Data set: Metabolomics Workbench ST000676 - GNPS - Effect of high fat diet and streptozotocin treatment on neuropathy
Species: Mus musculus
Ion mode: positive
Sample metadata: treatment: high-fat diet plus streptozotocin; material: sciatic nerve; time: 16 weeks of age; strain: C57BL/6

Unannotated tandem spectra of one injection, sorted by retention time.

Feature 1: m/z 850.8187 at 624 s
549.4841: 6; 550.4899: 15; 551.4971: 28; 552.5052: 38
553.5083: 38; 575.5023: 26; 576.5056: 85; 577.5088: 100
578.5187: 13; 579.5240: 15; 604.5371: 3; 605.5402: 4
833.7477: 4

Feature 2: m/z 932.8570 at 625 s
74.0987: 2; 88.1131: 3; 102.1287: 15; 184.0743: 1
601.5205: 1; 602.5163: 1; 603.5147: 1; 603.5391: 1
628.5523: 1; 633.4906: 1; 649.5135: 1; 844.6697: 1
845.6750: 2; 874.7111: 2; 897.8015: 1; 915.8599: 1
929.7879: 1; 932.8472: 100

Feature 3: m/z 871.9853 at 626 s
184.0727: 100; 185.0759: 9; 572.4686: 5; 573.4933: 6
574.4752: 6; 574.4960: 9; 575.5105: 14; 598.4904: 5
599.5146: 8; 600.4919: 5; 600.5094: 5; 601.5099: 8
686.6149: 5; 687.6193: 8; 854.7332: 13; 855.7398: 4

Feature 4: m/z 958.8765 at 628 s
74.0978: 2; 88.1130: 4; 102.1282: 19; 871.7049: 1
900.7336: 2; 958.8707: 100

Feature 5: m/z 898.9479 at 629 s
184.0741: 3; 263.2371: 2; 313.2677: 2; 339.2869: 2
551.4989: 12; 575.5004: 3; 577.5177: 17; 597.4833: 2
599.5020: 78; 601.5173: 100; 603.5289: 15; 625.5107: 13
863.7447: 4; 881.7563: 42

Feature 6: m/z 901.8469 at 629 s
245.2254: 3; 261.2203: 3; 263.2361: 8; 264.2397: 4
265.2519: 6; 266.2560: 2; 337.2732: 3; 339.2885: 8
340.2922: 4; 341.3045: 2; 575.5012: 4; 576.5048: 8
577.5157: 11; 578.5195: 18; 599.4995: 35; 600.5029: 47
601.5135: 78; 602.5173: 100; 603.5300: 62; 604.5327: 77
605.5495: 13; 606.5477: 23; 627.5314: 11; 628.5349: 24
630.5507: 2; 866.7632: 17; 883.7714: 2; 884.7717: 84
898.9240: 9

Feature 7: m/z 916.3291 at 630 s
59.0635: 1; 588.5031: 1; 589.5193: 2; 590.5193: 3
591.5211: 1; 599.5015: 1; 600.5079: 2; 601.5147: 11
602.5177: 20; 603.5244: 8; 604.5301: 3; 605.5377: 1
610.8719: 4; 611.8762: 40; 612.8829: 37; 613.8900: 13
614.8917: 2; 615.5297: 11; 616.5331: 28; 617.5410: 17
618.5496: 20; 619.5534: 7; 628.5331: 2; 629.5444: 1
630.5474: 3; 884.7698: 1; 898.7935: 6; 899.7901: 5
916.3377: 100

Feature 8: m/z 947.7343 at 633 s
88.1131: 94; 89.1158: 10; 577.5163: 4; 578.5162: 5
604.5427: 3; 944.8216: 2; 947.7350: 100

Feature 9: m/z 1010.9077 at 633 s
88.1151: 3; 102.1275: 21; 551.4937: 6; 577.4912: 4
577.5285: 2; 579.5247: 3; 603.5229: 5; 603.5544: 1
604.5239: 2; 617.5459: 1; 802.5728: 3; 824.7919: 3
850.7650: 1; 851.7924: 2; 857.7282: 1; 876.7708: 4
876.8218: 3; 883.7849: 4; 894.7552: 1; 908.7555: 3
950.5962: 2; 1010.9021: 100

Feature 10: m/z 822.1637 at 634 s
523.4651: 47; 549.4644: 34; 549.4897: 31; 549.4999: 14
549.5223: 7; 550.4855: 21; 551.5015: 100; 576.5097: 7
577.5061: 42; 577.5353: 49

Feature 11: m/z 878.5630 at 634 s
265.2522: 4; 266.2561: 3; 576.5056: 5; 577.5162: 65
578.5194: 100; 579.5222: 62; 603.5322: 36; 604.5354: 77
605.5385: 53; 606.5517: 3; 607.5550: 3; 860.7698: 2
861.7797: 9; 876.0060: 3

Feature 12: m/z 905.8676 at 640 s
265.2495: 3; 266.2550: 2; 576.5005: 2; 577.5065: 3
578.5147: 4; 579.5212: 3; 580.5215: 2; 601.5142: 6
602.5184: 27; 603.5238: 59; 604.5307: 85; 605.5364: 100
606.5410: 89; 607.5527: 41; 608.5557: 31; 630.5465: 3
631.5522: 6; 632.5548: 6; 870.7817: 4; 888.7944: 25
902.9293: 4

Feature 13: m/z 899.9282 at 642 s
184.0719: 6; 577.5170: 4; 578.5231: 6; 599.4986: 35
600.5027: 69; 601.5133: 52; 602.5170: 100; 603.5280: 9
604.5370: 11; 617.5463: 4; 626.5280: 4; 882.7517: 59
896.9065: 3

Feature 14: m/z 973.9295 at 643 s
88.1133: 100; 89.1167: 9; 872.7071: 18; 970.7620: 5

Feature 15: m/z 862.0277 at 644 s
184.0709: 2; 561.5236: 47; 562.5253: 89; 563.5378: 50
564.5400: 100; 575.5032: 12; 576.5004: 32; 577.5121: 21
579.5352: 20; 587.4913: 2; 587.5352: 19; 588.5408: 58
589.5463: 21; 589.5796: 3; 590.4982: 2; 590.5591: 44
601.5222: 6; 602.5164: 14; 603.5350: 6; 604.5214: 3
604.5471: 4; 605.5477: 19; 676.6337: 3; 760.5532: 4
760.5926: 3; 826.7766: 4; 844.7798: 47; 859.0501: 2

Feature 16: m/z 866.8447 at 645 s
551.4976: 6; 552.5021: 7; 553.5079: 7; 563.4963: 4
564.5049: 15; 565.5124: 36; 566.5195: 64; 567.5206: 66
577.5150: 18; 578.5187: 71; 579.5249: 99; 580.5416: 7
581.5371: 8; 591.5325: 20; 592.5367: 79; 593.5380: 100
606.5500: 6; 607.5544: 7; 849.7730: 4; 864.0285: 3

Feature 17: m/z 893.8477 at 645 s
59.0629: 2; 563.5394: 2; 576.5047: 3; 577.5124: 9
578.5156: 17; 579.5219: 14; 580.5265: 12; 589.5193: 2
590.5187: 10; 591.5280: 30; 592.5354: 65; 593.5395: 100
594.5446: 77; 595.5549: 11; 596.5583: 8; 603.5320: 6
604.5344: 29; 605.5398: 59; 606.5427: 51; 607.5533: 10
608.5581: 9; 618.5541: 9; 619.5561: 22; 620.5588: 21
876.7970: 10; 890.9600: 3

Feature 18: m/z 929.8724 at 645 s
289.2531: 4; 290.2550: 2; 339.2867: 4; 341.3019: 3
577.5153: 4; 578.5194: 6; 579.5306: 8; 580.5352: 14
599.4985: 8; 600.5022: 12; 601.5165: 22; 602.5208: 37
603.5312: 23; 604.5356: 41; 605.5481: 28; 606.5513: 50
608.5670: 2; 627.5315: 30; 628.5353: 58; 629.5482: 53
630.5507: 100; 631.5638: 27; 632.5670: 51; 633.5811: 4
634.5793: 8; 655.5657: 8; 656.5673: 18; 894.7972: 12
912.8045: 71; 926.8525: 6

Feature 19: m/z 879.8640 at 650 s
239.2361: 2; 265.2525: 4; 551.5008: 3; 552.5035: 5
577.5150: 74; 578.5185: 96; 579.5299: 67; 580.5330: 84
605.5459: 70; 606.5494: 100; 608.5627: 2; 862.7906: 8
877.0090: 5

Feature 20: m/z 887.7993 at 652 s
184.0725: 2; 265.2500: 1; 341.3030: 1; 537.5214: 1
577.5121: 1; 588.5380: 1; 590.5519: 2; 592.5756: 1
602.5173: 1; 603.5303: 23; 605.5460: 34; 607.5581: 3
631.5667: 1; 869.8013: 2; 870.7867: 2; 887.7985: 100

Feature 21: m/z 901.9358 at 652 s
184.0722: 11; 600.5038: 5; 601.5172: 51; 602.5196: 100
603.5323: 30; 604.5356: 52; 866.7603: 3; 884.7726: 20

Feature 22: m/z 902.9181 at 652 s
601.5173: 20; 602.5219: 5; 603.5313: 100; 604.5307: 3
605.5467: 18; 629.5447: 3; 885.7862: 9

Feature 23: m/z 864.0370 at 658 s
562.5289: 2; 563.5379: 52; 564.5406: 100; 565.5510: 4
566.5547: 8; 576.5002: 3; 577.5175: 7; 578.5210: 15
589.5530: 26; 590.5565: 58; 591.5631: 2; 592.5696: 7
603.5349: 4; 604.5315: 12; 846.7980: 22

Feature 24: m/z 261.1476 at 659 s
88.1160: 30; 98.9737: 95; 98.9818: 32; 99.9792: 21
140.0039: 70; 141.0034: 38; 142.0347: 51; 158.9921: 27
159.9939: 54; 201.0672: 30; 203.0644: 15; 243.1405: 100

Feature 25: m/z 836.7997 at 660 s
535.5054: 4; 537.5197: 54; 549.4849: 5; 551.5041: 4
563.5350: 100; 565.5534: 15; 577.5181: 16; 591.5707: 6
653.5878: 3; 776.5989: 2; 777.5901: 4; 819.7706: 12
836.7949: 81

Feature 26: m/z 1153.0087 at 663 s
261.2206: 1; 571.4673: 1; 573.4844: 3; 575.5002: 6
577.5190: 3; 597.4814: 2; 599.5021: 8; 601.5151: 10
603.5361: 3; 851.6944: 1; 853.7208: 19; 855.7371: 14
857.7552: 2; 879.7426: 16; 881.7530: 5; 985.7498: 2
985.7897: 1; 1057.7723: 1; 1075.7740: 1; 1087.7950: 2
1117.8353: 2; 1135.9868: 5; 1153.0082: 100

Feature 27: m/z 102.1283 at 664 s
57.0745: 2; 58.0676: 12; 60.0468: 74; 60.0836: 31
61.0667: 2; 72.0821: 2; 74.0978: 7; 84.0810: 2
102.1273: 100

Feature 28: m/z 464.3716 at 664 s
57.0751: 1; 74.0984: 58; 88.1161: 4; 102.1296: 2
149.0152: 3; 343.0178: 12; 391.2843: 3; 431.0830: 7
447.1182: 15; 464.3765: 100

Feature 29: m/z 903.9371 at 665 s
601.5145: 7; 602.5200: 14; 603.5319: 55; 604.5340: 100
605.5451: 7; 606.5482: 12; 886.7807: 8

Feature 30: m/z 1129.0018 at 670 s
547.4713: 1; 549.4843: 1; 551.5049: 1; 573.4846: 3
575.5021: 17; 577.5156: 8; 599.4998: 2; 601.5178: 5
603.5341: 4; 827.7203: 1; 829.7234: 10; 831.7431: 7
855.7421: 27; 857.7562: 3; 1111.9836: 6; 1129.0092: 100

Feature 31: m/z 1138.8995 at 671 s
459.2485: 3; 502.2899: 39; 752.5501: 28; 856.7330: 1
1138.9116: 100

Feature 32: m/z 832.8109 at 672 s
184.0725: 2; 533.5223: 5; 535.4738: 1; 535.5394: 51
559.5376: 30; 561.4901: 2; 561.5569: 7; 575.4922: 3
647.6043: 4; 649.5311: 1; 659.6003: 2; 691.6404: 2
691.6684: 2; 717.6668: 1; 745.4771: 1; 774.5318: 6
774.5753: 1; 815.7879: 5; 815.8665: 2; 829.9946: 1
830.1564: 1; 832.8049: 100

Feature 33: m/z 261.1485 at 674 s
88.1110: 16; 98.9744: 100; 99.9783: 20; 140.0062: 20
141.0025: 34; 142.0452: 27; 159.0317: 29; 160.0318: 14
173.9579: 15; 261.1479: 69

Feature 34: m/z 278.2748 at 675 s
93.0344: 3; 98.9745: 9; 121.0261: 4; 149.0228: 100
158.0119: 29; 159.0354: 3; 205.0857: 25; 218.0356: 3
218.0708: 4

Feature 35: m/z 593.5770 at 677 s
533.2490: 16; 593.5848: 100

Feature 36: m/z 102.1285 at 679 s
57.0722: 2; 58.0673: 12; 60.0469: 65; 60.0837: 32
72.0814: 2; 74.0976: 6; 84.0810: 1; 102.1279: 100

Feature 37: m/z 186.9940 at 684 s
54.9406: 10; 55.0552: 8; 79.0558: 4; 84.0807: 3
85.9585: 3; 86.0351: 2; 88.0200: 12; 95.0846: 2
95.9610: 3; 104.9925: 100; 113.9501: 10; 113.9766: 12
123.0831: 10; 124.0794: 4; 127.9538: 35; 145.0937: 7
145.9651: 16; 151.0828: 5; 152.1168: 4; 169.0897: 13
169.9675: 39; 186.9923: 72

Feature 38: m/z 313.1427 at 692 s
91.0550: 76; 105.0275: 5; 121.0267: 2; 149.0239: 100
187.0329: 3; 205.0865: 22; 212.1173: 2; 212.1317: 2
212.1379: 4; 226.9872: 8; 235.1432: 2; 257.2536: 3
269.0323: 11; 313.1404: 58

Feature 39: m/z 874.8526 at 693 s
184.0725: 5; 263.2343: 2; 573.4852: 2; 575.5002: 100
576.5029: 3; 577.5148: 65; 601.5162: 78; 603.5311: 24
689.6395: 24; 857.7501: 16

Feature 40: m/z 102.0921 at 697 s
57.0722: 3; 58.0675: 14; 60.0469: 100; 60.0834: 42
72.0821: 3; 74.0973: 8; 102.0907: 26
